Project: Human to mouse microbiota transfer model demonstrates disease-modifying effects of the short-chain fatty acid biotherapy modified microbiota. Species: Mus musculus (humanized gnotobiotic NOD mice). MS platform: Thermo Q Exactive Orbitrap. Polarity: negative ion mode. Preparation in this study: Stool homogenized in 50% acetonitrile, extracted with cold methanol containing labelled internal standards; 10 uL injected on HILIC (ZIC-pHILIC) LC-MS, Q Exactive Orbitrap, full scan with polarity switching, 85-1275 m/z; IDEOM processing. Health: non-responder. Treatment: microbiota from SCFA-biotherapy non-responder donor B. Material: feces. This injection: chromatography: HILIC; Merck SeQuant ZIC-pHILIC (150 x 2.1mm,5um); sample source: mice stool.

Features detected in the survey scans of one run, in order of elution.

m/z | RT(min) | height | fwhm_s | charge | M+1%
194.0820 | 8.03 | 4.7e5 | 26 | - | -
223.0721 | 8.03 | 4.5e5 | 49 | - | -
221.0124 | 8.03 | 4.2e5 | 11 | - | -
231.0767 | 8.03 | 4.1e5 | 18 | - | -
334.0600 | 8.03 | 4.0e5 | 7 | - | -
267.1459 | 8.05 | 8.5e5 | 27 | - | -
333.0281 | 8.05 | 7.3e5 | 27 | - | -
266.0895 | 8.05 | 6.8e5 | 13 | - | -
188.1120 | 8.05 | 4.8e5 | 55 | - | -
350.1240 | 8.05 | 4.2e5 | 30 | - | -
364.1024 | 8.05 | 3.9e5 | 7 | - | -
357.0809 | 8.05 | 3.1e5 | 8 | - | -
243.0985 | 8.05 | 3.0e5 | 14 | - | -
144.0452 | 8.06 | 2.4e6 | 14 | - | -
225.0072 | 8.06 | 7.7e5 | 20 | - | -
437.1569 | 8.06 | 5.7e5 | 23 | - | -
326.0880 | 8.06 | 4.3e5 | 33 | - | -
414.1130 | 8.06 | 3.9e5 | 9 | - | -
96.9696 | 8.06 | 3.8e5 | 55 | - | -
259.0279 | 8.06 | 3.8e5 | 18 | - | -
331.1503 | 8.06 | 3.7e5 | 38 | - | -
363.1773 | 8.06 | 3.4e5 | 7 | - | -
187.0802 | 8.06 | 3.0e5 | 10 | - | -
337.0916 | 8.06 | 2.9e5 | 10 | - | -
288.1559 | 8.08 | 1.8e6 | 38 | - | -
403.1248 | 8.08 | 1.5e6 | 29 | - | -
675.3884 | 8.08 | 1.3e6 | 22 | 1 | 47
226.0909 | 8.08 | 9.7e5 | 38 | - | -
131.0370 | 8.08 | 4.9e5 | 11 | - | -
607.1287 | 8.08 | 4.7e5 | 25 | - | -
205.0352 | 8.08 | 4.1e5 | 15 | - | -
599.1502 | 8.08 | 3.7e5 | 42 | - | -
117.0191 | 8.08 | 3.7e5 | 24 | - | -
313.1407 | 8.08 | 3.7e5 | 13 | - | -
375.1779 | 8.08 | 3.4e5 | 20 | - | -
212.0327 | 8.09 | 2.5e6 | 13 | - | -
152.9862 | 8.09 | 9.5e5 | 12 | - | -
245.0122 | 8.09 | 7.6e5 | 15 | - | -
355.1503 | 8.09 | 4.6e5 | 9 | - | -
373.1124 | 8.09 | 4.2e5 | 44 | - | -
173.0929 | 8.09 | 4.0e5 | 15 | - | -
118.9806 | 8.09 | 3.4e5 | 6 | - | -
395.1450 | 8.09 | 3.3e5 | 8 | - | -
258.1452 | 8.11 | 2.7e6 | 55 | 1 | 17
333.0071 | 8.11 | 1.1e6 | 29 | - | -
227.0671 | 8.11 | 8.6e5 | 19 | - | -
211.0081 | 8.11 | 7.4e5 | 45 | - | -
179.0824 | 8.11 | 5.2e5 | 25 | - | -
351.1813 | 8.11 | 5.0e5 | 17 | - | -
384.1294 | 8.11 | 4.6e5 | 64 | - | -
332.0440 | 8.11 | 4.6e5 | 10 | - | -
398.1698 | 8.11 | 4.1e5 | 15 | - | -
433.1603 | 8.11 | 4.0e5 | 14 | - | -
281.1390 | 8.11 | 3.3e5 | 12 | - | -
129.0192 | 8.11 | 3.1e5 | 8 | - | -
225.0598 | 8.12 | 8.8e5 | 25 | - | -
130.0871 | 8.12 | 7.9e5 | 25 | - | -
139.0034 | 8.12 | 7.8e5 | 38 | - | -
251.0228 | 8.12 | 7.5e5 | 16 | - | -
595.1295 | 8.12 | 7.4e5 | 34 | - | -
216.0596 | 8.12 | 7.0e5 | 33 | - | -
381.1916 | 8.12 | 5.8e5 | 34 | - | -
615.3908 | 8.12 | 4.7e5 | 21 | - | -
185.0566 | 8.12 | 4.3e5 | 28 | - | -
406.2002 | 8.12 | 4.0e5 | 22 | - | -
297.5630 | 8.12 | 4.0e5 | 19 | - | -
226.1083 | 8.12 | 3.7e5 | 12 | - | -
857.3955 | 8.12 | 3.4e5 | 17 | - | -
359.1922 | 8.12 | 2.8e5 | 17 | - | -
175.0246 | 8.14 | 2.5e6 | 14 | - | -
288.0811 | 8.14 | 8.8e5 | 34 | - | -
237.0988 | 8.14 | 4.9e5 | 18 | - | -
162.0230 | 8.14 | 4.0e5 | 15 | - | -
165.9998 | 8.15 | 6.4e5 | 25 | - | -
111.0198 | 8.15 | 4.3e5 | 13 | - | -
214.0717 | 8.17 | 2.0e6 | 41 | - | -
318.1666 | 8.17 | 1.5e6 | 42 | - | -
439.1710 | 8.17 | 8.1e5 | 39 | - | -
168.0300 | 8.17 | 4.0e5 | 26 | - | -
246.0444 | 8.17 | 3.9e5 | 11 | - | -
197.0647 | 8.17 | 2.9e5 | 12 | - | -
339.1811 | 8.19 | 9.7e5 | 14 | - | -
311.1039 | 8.19 | 9.4e5 | 20 | - | -
169.0617 | 8.19 | 8.9e5 | 12 | - | -
232.0469 | 8.19 | 6.0e5 | 13 | - | -
258.0622 | 8.19 | 5.9e5 | 16 | - | -
405.7036 | 8.19 | 5.4e5 | 21 | - | -
275.0925 | 8.19 | 5.0e5 | 21 | - | -
442.1935 | 8.19 | 3.6e5 | 15 | - | -
248.0926 | 8.19 | 3.5e5 | 15 | - | -
226.1193 | 8.19 | 3.3e5 | 6 | - | -
361.1612 | 8.19 | 3.0e5 | 10 | - | -
311.1246 | 8.20 | 2.8e6 | 23 | 1 | 22
614.3911 | 8.20 | 1.5e6 | 21 | - | -
162.0558 | 8.20 | 8.4e5 | 15 | - | -
218.0126 | 8.20 | 8.2e5 | 14 | - | -
199.0719 | 8.20 | 6.0e5 | 38 | - | -
180.0301 | 8.20 | 5.8e5 | 15 | - | -
728.1514 | 8.20 | 3.7e5 | 10 | - | -
188.0022 | 8.20 | 2.7e5 | 5 | - | -
301.0922 | 8.22 | 1.9e6 | 27 | - | -
359.0962 | 8.22 | 1.6e6 | 24 | - | -
278.1147 | 8.22 | 1.3e6 | 34 | - | -
219.0792 | 8.22 | 7.3e5 | 39 | - | -
857.8971 | 8.22 | 3.1e5 | 12 | - | -
376.0703 | 8.22 | 3.0e5 | 10 | - | -
140.0351 | 8.22 | 3.0e5 | 15 | - | -
202.0718 | 8.23 | 2.1e6 | 52 | - | -
333.1343 | 8.23 | 1.4e6 | 19 | - | -
210.0159 | 8.23 | 1.0e6 | 51 | - | -
247.0607 | 8.23 | 6.7e5 | 15 | - | -
152.0715 | 8.23 | 4.4e5 | 21 | - | -
161.0636 | 8.23 | 4.4e5 | 13 | - | -
152.0351 | 8.23 | 3.2e5 | 17 | - | -
211.0278 | 8.25 | 1.2e6 | 14 | - | -
254.1144 | 8.25 | 8.3e5 | 17 | - | -
260.0773 | 8.25 | 5.3e5 | 28 | - | -
257.1144 | 8.25 | 4.2e5 | 15 | - | -
405.2500 | 8.25 | 3.5e5 | 11 | - | -
358.1494 | 8.25 | 3.4e5 | 13 | - | -
164.0715 | 8.25 | 3.4e5 | 8 | - | -
115.0399 | 8.26 | 2.7e6 | 25 | - | -
399.0828 | 8.26 | 4.4e5 | 5 | - | -
267.0178 | 8.26 | 4.3e5 | 15 | - | -
321.1449 | 8.26 | 3.7e5 | 7 | - | -
304.1035 | 8.26 | 3.6e5 | 17 | - | -
398.1432 | 8.26 | 3.4e5 | 9 | - | -
405.2016 | 8.28 | 1.2e6 | 16 | - | -
258.9609 | 8.28 | 8.3e5 | 14 | - | -
219.1065 | 8.28 | 3.1e5 | 20 | - | -
136.0402 | 8.28 | 2.8e5 | 9 | - | -
145.0141 | 8.29 | 2.4e6 | 14 | - | -
260.9587 | 8.29 | 8.8e5 | 13 | - | -
226.0178 | 8.29 | 8.3e5 | 15 | - | -
349.1616 | 8.29 | 5.6e5 | 44 | - | -
158.0456 | 8.29 | 5.4e5 | 56 | - | -
276.1451 | 8.29 | 3.8e5 | 31 | - | -
314.0886 | 8.29 | 2.8e5 | 10 | - | -
215.0923 | 8.29 | 2.8e5 | 13 | - | -
224.0674 | 8.31 | 1.0e6 | 28 | - | -
134.0470 | 8.31 | 8.6e5 | 20 | - | -
980.4632 | 8.31 | 4.4e5 | 23 | - | -
127.0034 | 8.31 | 4.1e5 | 11 | - | -
514.3255 | 8.31 | 4.1e5 | 55 | - | -
450.1387 | 8.31 | 3.0e5 | 9 | - | -
436.1818 | 8.31 | 2.9e5 | 5 | - | -
222.1245 | 8.32 | 8.2e5 | 22 | - | -
372.2135 | 8.32 | 5.7e5 | 18 | - | -
292.1296 | 8.32 | 4.0e5 | 14 | - | -
163.0068 | 8.32 | 3.7e5 | 11 | - | -
197.0563 | 8.32 | 3.0e5 | 22 | - | -
122.9673 | 8.32 | 2.8e5 | 6 | - | -
357.1183 | 8.34 | 2.7e6 | 16 | - | -
371.0614 | 8.34 | 7.7e5 | 22 | - | -
126.0671 | 8.34 | 6.1e5 | 14 | - | -
327.1076 | 8.34 | 4.7e5 | 12 | - | -
386.1447 | 8.34 | 3.6e5 | 5 | - | -
308.1000 | 8.35 | 6.5e5 | 13 | - | -
316.1033 | 8.35 | 4.7e5 | 138 | - | -
109.0292 | 8.35 | 4.4e5 | 34 | - | -
350.0721 | 8.35 | 4.1e5 | 6 | - | -
251.1216 | 8.35 | 2.9e5 | 14 | - | -
217.0907 | 8.37 | 5.9e5 | 36 | - | -
161.0266 | 8.37 | 5.2e5 | 13 | - | -
300.0721 | 8.37 | 5.1e5 | 32 | - | -
170.0457 | 8.37 | 4.1e5 | 32 | - | -
412.1842 | 8.37 | 3.1e5 | 11 | - | -
141.0192 | 8.38 | 1.8e6 | 13 | - | -
579.1347 | 8.38 | 1.4e6 | 22 | 1 | 29
155.0713 | 8.38 | 8.6e5 | 31 | - | -
503.2499 | 8.38 | 8.0e5 | 24 | - | -
256.2360 | 8.38 | 7.0e5 | 87 | - | -
161.0345 | 8.38 | 6.2e5 | 5 | - | -
276.1093 | 8.38 | 5.5e5 | 34 | - | -
379.1744 | 8.38 | 5.2e5 | 32 | - | -
480.2186 | 8.38 | 5.1e5 | 31 | - | -
182.0281 | 8.38 | 3.9e5 | 13 | - | -
427.1721 | 8.38 | 3.4e5 | 35 | - | -
441.1025 | 8.38 | 3.3e5 | 12 | - | -
169.0981 | 8.38 | 3.0e5 | 10 | - | -
425.2000 | 8.38 | 2.7e5 | 6 | - | -
218.1031 | 8.40 | 2.8e6 | 42 | - | -
344.1824 | 8.40 | 5.3e5 | 19 | - | -
358.1209 | 8.40 | 5.1e5 | 16 | - | -
334.1388 | 8.40 | 4.6e5 | 25 | - | -
979.9614 | 8.40 | 4.6e5 | 27 | - | -
347.1249 | 8.40 | 3.9e5 | 15 | - | -
229.0817 | 8.40 | 3.3e5 | 20 | - | -
237.0766 | 8.40 | 3.2e5 | 10 | - | -
435.1773 | 8.40 | 3.0e5 | 13 | - | -
334.1137 | 8.40 | 2.8e5 | 5 | - | -
160.0332 | 8.41 | 5.0e5 | 14 | - | -
231.0984 | 8.41 | 3.9e5 | 33 | - | -
183.0297 | 8.43 | 1.8e6 | 20 | - | -
258.0980 | 8.43 | 1.7e6 | 34 | - | -
283.5657 | 8.43 | 8.1e5 | 15 | - | -
386.1165 | 8.43 | 5.9e5 | 23 | - | -
472.2671 | 8.43 | 5.3e5 | 29 | - | -
398.1678 | 8.43 | 3.9e5 | 54 | - | -
389.1081 | 8.43 | 3.3e5 | 24 | - | -
337.0922 | 8.43 | 3.0e5 | 16 | - | -
289.0641 | 8.44 | 1.8e6 | 25 | - | -
315.1673 | 8.44 | 1.4e6 | 54 | - | -
281.1262 | 8.44 | 7.4e5 | 20 | - | -
283.1422 | 8.44 | 6.9e5 | 23 | - | -
186.0407 | 8.44 | 3.3e5 | 19 | - | -
463.0878 | 8.44 | 2.8e5 | 8 | - | -
303.1085 | 8.44 | 2.7e5 | 7 | - | -
399.1008 | 8.46 | 1.6e6 | 13 | - | -
295.1296 | 8.46 | 7.3e5 | 93 | - | -
103.0399 | 8.46 | 6.2e5 | 23 | - | -
349.0233 | 8.46 | 6.2e5 | 19 | - | -
171.0661 | 8.46 | 4.6e5 | 85 | - | -
322.0697 | 8.46 | 3.5e5 | 12 | - | -
280.1185 | 8.46 | 3.1e5 | 16 | - | -
305.1605 | 8.46 | 3.0e5 | 7 | - | -
316.0494 | 8.46 | 2.7e5 | 7 | - | -
254.0662 | 8.47 | 1.7e6 | 56 | - | -
169.0140 | 8.47 | 7.3e5 | 14 | - | -
618.3095 | 8.47 | 5.0e5 | 15 | - | -
222.9916 | 8.47 | 4.7e5 | 13 | - | -
314.1366 | 8.47 | 3.4e5 | 15 | - | -
297.1095 | 8.47 | 3.0e5 | 12 | - | -
216.0509 | 8.49 | 1.5e6 | 15 | - | -
359.1151 | 8.49 | 5.8e5 | 20 | - | -
317.0861 | 8.49 | 3.9e5 | 24 | - | -
398.1415 | 8.49 | 3.8e5 | 46 | - | -
184.0249 | 8.49 | 3.4e5 | 15 | - | -
241.0829 | 8.49 | 3.4e5 | 13 | - | -
385.1134 | 8.50 | 2.7e6 | 24 | - | -
236.0927 | 8.50 | 1.1e6 | 41 | - | -
136.9912 | 8.50 | 7.1e5 | 13 | - | -
349.0903 | 8.50 | 4.8e5 | 27 | - | -
197.0123 | 8.50 | 4.2e5 | 11 | - | -
363.1221 | 8.50 | 3.1e5 | 21 | - | -
191.0825 | 8.50 | 3.1e5 | 8 | - | -
354.1776 | 8.50 | 2.9e5 | 5 | - | -
212.0927 | 8.52 | 1.3e6 | 28 | - | -
232.0831 | 8.52 | 1.0e6 | 17 | - | -
289.5658 | 8.52 | 7.8e5 | 20 | - | -
272.0598 | 8.52 | 6.0e5 | 24 | - | -
252.0596 | 8.52 | 4.0e5 | 14 | - | -
306.1458 | 8.52 | 3.7e5 | 15 | - | -
191.0923 | 8.52 | 3.4e5 | 7 | - | -
833.3759 | 8.52 | 3.2e5 | 8 | - | -
339.1198 | 8.52 | 3.1e5 | 6 | - | -
111.0450 | 8.52 | 3.0e5 | 27 | - | -
192.0664 | 8.53 | 8.6e5 | 20 | - | -
308.0759 | 8.53 | 5.1e5 | 19 | - | -
436.1814 | 8.53 | 4.0e5 | 12 | - | -
321.0281 | 8.53 | 2.9e5 | 21 | - | -
274.0931 | 8.53 | 2.8e5 | 10 | - | -
450.1387 | 8.53 | 2.7e5 | 8 | - | -
343.1502 | 8.55 | 6.8e5 | 15 | - | -
111.0086 | 8.55 | 5.6e5 | 19 | - | -
126.9527 | 8.55 | 4.7e5 | 11 | - | -
287.1251 | 8.55 | 4.7e5 | 22 | - | -
719.3568 | 8.55 | 4.6e5 | 17 | - | -
217.0825 | 8.55 | 3.6e5 | 31 | - | -
206.9966 | 8.56 | 1.9e6 | 14 | - | -
190.0730 | 8.56 | 1.2e6 | 18 | - | -
317.1141 | 8.56 | 9.9e5 | 26 | - | -
356.0930 | 8.56 | 5.7e5 | 24 | - | -
129.0556 | 8.56 | 5.2e5 | 32 | - | -
399.2718 | 8.56 | 3.0e5 | 18 | - | -
217.0353 | 8.56 | 2.9e5 | 14 | - | -
347.1124 | 8.58 | 1.5e6 | 16 | - | -
249.0878 | 8.58 | 1.2e6 | 23 | - | -
178.0509 | 8.58 | 7.1e5 | 21 | - | -
248.0783 | 8.58 | 6.4e5 | 19 | - | -
212.1038 | 8.58 | 5.4e5 | 18 | - | -
219.0873 | 8.58 | 5.2e5 | 39 | - | -
219.0063 | 8.58 | 4.5e5 | 12 | - | -
563.1506 | 8.58 | 3.6e5 | 17 | - | -
291.0979 | 8.58 | 3.5e5 | 7 | - | -
210.0406 | 8.58 | 3.1e5 | 11 | - | -
343.0825 | 8.58 | 3.0e5 | 10 | - | -
248.1036 | 8.59 | 1.6e6 | 17 | - | -
111.0198 | 8.59 | 1.2e6 | 13 | - | -
308.1259 | 8.59 | 7.0e5 | 24 | - | -
375.1296 | 8.59 | 4.7e5 | 23 | - | -
173.0530 | 8.59 | 4.1e5 | 13 | - | -
220.0728 | 8.59 | 3.5e5 | 17 | - | -
114.0558 | 8.61 | 1.3e6 | 20 | - | -
299.1244 | 8.61 | 9.2e5 | 22 | - | -
221.0125 | 8.61 | 6.0e5 | 17 | - | -
577.1187 | 8.61 | 3.7e5 | 18 | - | -
318.1181 | 8.61 | 3.5e5 | 32 | - | -
350.1458 | 8.61 | 3.5e5 | 14 | - | -
325.1407 | 8.61 | 2.7e5 | 5 | - | -
401.1084 | 8.62 | 1.4e6 | 26 | 1 | 25
238.0829 | 8.62 | 1.2e6 | 25 | - | -
333.1086 | 8.62 | 4.9e5 | 25 | - | -
348.1167 | 8.62 | 4.4e5 | 12 | - | -
249.0614 | 8.62 | 3.9e5 | 17 | - | -
326.0881 | 8.62 | 3.8e5 | 33 | - | -
253.0829 | 8.62 | 3.0e5 | 12 | - | -
306.1196 | 8.64 | 6.5e5 | 46 | - | -
198.0406 | 8.64 | 5.9e5 | 15 | - | -
357.0976 | 8.64 | 5.8e5 | 17 | - | -
290.0675 | 8.64 | 4.3e5 | 40 | - | -
132.0665 | 8.64 | 4.2e5 | 13 | - | -
258.0702 | 8.64 | 4.0e5 | 15 | - | -
156.0301 | 8.64 | 3.8e5 | 21 | - | -
112.0402 | 8.64 | 3.4e5 | 23 | - | -
253.2170 | 8.64 | 3.3e5 | 43 | - | -
288.0565 | 8.65 | 6.9e5 | 21 | - | -
430.1819 | 8.65 | 3.0e5 | 5 | - | -
317.1348 | 8.65 | 2.8e5 | 7 | - | -
244.1299 | 8.67 | 2.5e6 | 54 | - | -
345.1774 | 8.67 | 1.5e6 | 42 | - | -
282.0561 | 8.67 | 8.1e5 | 16 | 2 | 35
269.1393 | 8.67 | 8.1e5 | 18 | - | -
371.2658 | 8.67 | 7.0e5 | 45 | - | -
262.1192 | 8.67 | 5.6e5 | 32 | - | -
171.0774 | 8.67 | 4.6e5 | 39 | - | -
557.1438 | 8.67 | 3.5e5 | 8 | - | -
134.0659 | 8.67 | 3.0e5 | 7 | - | -
346.1309 | 8.67 | 3.0e5 | 8 | - | -
125.0242 | 8.68 | 2.8e6 | 26 | - | -
156.0665 | 8.68 | 2.3e6 | 23 | - | -
163.0399 | 8.68 | 1.8e6 | 15 | - | -
347.1454 | 8.68 | 1.3e6 | 54 | - | -
565.1186 | 8.68 | 6.3e5 | 16 | - | -
278.0888 | 8.68 | 3.7e5 | 21 | - | -
103.0034 | 8.68 | 3.7e5 | 9 | - | -
202.1083 | 8.70 | 2.5e6 | 39 | 1 | 11
270.1103 | 8.70 | 9.4e5 | 90 | - | -
219.1066 | 8.70 | 4.2e5 | 10 | - | -
240.0988 | 8.70 | 3.2e5 | 54 | - | -
238.0358 | 8.70 | 2.8e5 | 13 | - | -
218.0666 | 8.71 | 2.1e6 | 13 | - | -
215.0671 | 8.71 | 2.0e6 | 37 | - | -
221.0930 | 8.71 | 9.7e5 | 24 | - | -
351.1559 | 8.71 | 3.2e5 | 10 | - | -
165.0416 | 8.73 | 1.5e6 | 16 | - | -
298.0925 | 8.73 | 1.2e6 | 15 | - | -
213.0404 | 8.73 | 6.5e5 | 34 | - | -
166.9820 | 8.73 | 5.9e5 | 14 | - | -
181.0340 | 8.73 | 3.9e5 | 17 | - | -
320.0790 | 8.73 | 3.0e5 | 11 | - | -
656.9764 | 8.73 | 2.9e5 | 6 | - | -
218.0126 | 8.74 | 8.4e5 | 14 | - | -
191.0018 | 8.74 | 7.2e5 | 13 | - | -
140.0351 | 8.74 | 6.3e5 | 15 | - | -
227.0227 | 8.74 | 5.1e5 | 39 | - | -
335.1369 | 8.74 | 4.2e5 | 24 | - | -
276.1084 | 8.74 | 3.5e5 | 5 | - | -
331.1502 | 8.74 | 3.2e5 | 18 | - | -
367.1248 | 8.74 | 3.0e5 | 18 | - | -
213.0767 | 8.76 | 1.8e6 | 39 | - | -
985.4676 | 8.76 | 9.7e5 | 24 | 2 | 89
162.0558 | 8.76 | 9.1e5 | 17 | - | -
380.0980 | 8.76 | 8.0e5 | 30 | - | -
341.1467 | 8.76 | 6.5e5 | 59 | - | -
272.1137 | 8.76 | 5.5e5 | 50 | - | -
426.1406 | 8.76 | 4.0e5 | 10 | - | -
413.1572 | 8.76 | 3.7e5 | 41 | - | -
443.1783 | 8.76 | 3.5e5 | 6 | - | -
182.0820 | 8.78 | 1.0e6 | 16 | - | -
185.0565 | 8.78 | 5.6e5 | 32 | - | -
256.0458 | 8.78 | 3.3e5 | 9 | - | -
177.0672 | 8.78 | 2.7e5 | 7 | - | -
201.0403 | 8.79 | 2.7e6 | 51 | - | -
238.1082 | 8.79 | 4.3e5 | 28 | - | -
215.1287 | 8.79 | 3.7e5 | 5 | - | -
748.8672 | 8.79 | 3.4e5 | 14 | - | -
356.1477 | 8.79 | 2.9e5 | 7 | - | -
261.1343 | 8.79 | 2.8e5 | 12 | - | -
175.0246 | 8.81 | 1.7e6 | 16 | - | -
410.1543 | 8.82 | 4.7e5 | 11 | - | -
153.0390 | 8.82 | 3.3e5 | 12 | - | -
328.0708 | 8.82 | 3.1e5 | 14 | - | -
331.1026 | 8.84 | 2.6e6 | 31 | 1 | 16
174.0770 | 8.84 | 1.5e6 | 44 | - | -
359.1710 | 8.84 | 1.3e6 | 19 | - | -
99.0449 | 8.84 | 9.2e5 | 24 | - | -
987.4631 | 8.84 | 3.3e5 | 8 | - | -
222.1245 | 8.84 | 3.1e5 | 10 | - | -
358.1141 | 8.85 | 6.8e5 | 19 | - | -
222.0439 | 8.85 | 5.5e5 | 17 | - | -
182.9967 | 8.85 | 4.9e5 | 11 | - | -
160.0401 | 8.85 | 4.0e5 | 22 | - | -
205.0173 | 8.85 | 3.9e5 | 14 | - | -
222.0967 | 8.85 | 3.9e5 | 15 | - | -
116.0172 | 8.85 | 3.1e5 | 7 | - | -
351.0386 | 8.85 | 3.0e5 | 25 | - | -
113.0242 | 8.87 | 2.9e6 | 21 | - | -
168.0664 | 8.87 | 2.6e6 | 16 | 1 | 9
157.0140 | 8.87 | 2.4e6 | 16 | - | -
119.0500 | 8.87 | 9.4e5 | 15 | - | -
202.0289 | 8.87 | 8.2e5 | 15 | - | -
302.0871 | 8.87 | 5.3e5 | 14 | - | -
397.1611 | 8.87 | 3.7e5 | 12 | - | -
222.9915 | 8.87 | 3.3e5 | 9 | - | -
170.0820 | 8.87 | 3.2e5 | 44 | - | -
337.0564 | 8.87 | 2.8e5 | 8 | - | -
188.0562 | 8.88 | 2.5e6 | 27 | - | -
372.1888 | 8.88 | 1.1e6 | 17 | - | -
219.0508 | 8.88 | 1.1e6 | 32 | - | -
